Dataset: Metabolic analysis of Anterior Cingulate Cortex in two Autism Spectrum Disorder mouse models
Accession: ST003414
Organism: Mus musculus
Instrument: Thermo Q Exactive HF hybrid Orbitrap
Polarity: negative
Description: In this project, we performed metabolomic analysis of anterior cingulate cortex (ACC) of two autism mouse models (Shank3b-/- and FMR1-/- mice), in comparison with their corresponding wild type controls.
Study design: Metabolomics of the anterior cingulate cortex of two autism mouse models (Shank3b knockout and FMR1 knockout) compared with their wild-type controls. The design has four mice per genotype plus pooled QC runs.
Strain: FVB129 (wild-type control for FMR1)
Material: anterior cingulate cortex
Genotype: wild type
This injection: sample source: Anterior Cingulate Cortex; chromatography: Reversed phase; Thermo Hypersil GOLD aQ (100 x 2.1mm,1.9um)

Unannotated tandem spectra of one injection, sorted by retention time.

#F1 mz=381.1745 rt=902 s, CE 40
59.0140 11
99.9261 57
100.9339 2
115.9211 31
116.9289 100
363.1488 3
381.1746 85

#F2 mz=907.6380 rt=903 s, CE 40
89.0904 4
160.1154 5
281.2495 15
317.1572 4
363.1491 41
381.1603 100
581.5725 5
625.2798 5
625.3830 89
654.8462 5
750.3765 5
788.7580 5

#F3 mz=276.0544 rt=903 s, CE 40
130.0176 79
131.0140 100
132.0119 8
144.0334 34
145.0291 34
207.2071 7
232.0471 27
233.0448 12
258.0452 9
276.0556 40

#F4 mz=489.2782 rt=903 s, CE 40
131.0143 5
133.0096 11
267.0809 8
283.1113 100
300.0770 5
489.2751 6

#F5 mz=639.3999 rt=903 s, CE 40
224.9717 7
225.8409 4
281.2488 15
363.1491 34
379.1425 4
395.1201 7
395.1757 100
639.3969 27

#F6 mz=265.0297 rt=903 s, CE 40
96.9602 30
131.0135 18
132.0130 6
133.0095 100
216.8416 5
221.0237 20
247.0198 9
265.0319 26

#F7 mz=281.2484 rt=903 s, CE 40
70.3115 1
281.2493 100

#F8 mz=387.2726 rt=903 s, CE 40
104.0210 11
105.0175 100
116.9287 49
143.0374 7
281.2496 71
302.2987 21
343.1412 19

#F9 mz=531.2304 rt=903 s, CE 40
137.9152 49
175.0220 88
208.9773 60
232.0980 53
302.3017 100

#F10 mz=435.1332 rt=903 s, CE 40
64.9345 6
78.9505 7
78.9594 15
115.9213 30
130.9451 12
131.0143 14
152.9967 29
233.9113 12
236.8626 7
237.8710 24
251.9209 10
265.9406 16
275.9574 8
302.2938 24
303.7422 8
422.2871 8
435.1335 100

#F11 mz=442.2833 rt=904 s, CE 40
88.0468 29
118.1142 35
142.8998 31
255.2344 100
442.2888 68

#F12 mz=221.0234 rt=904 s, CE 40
73.0798 1
87.0068 3
89.0025 13
107.0123 1
133.0098 1
177.0175 3
178.0166 2
201.0196 1
203.0142 3
221.0237 100
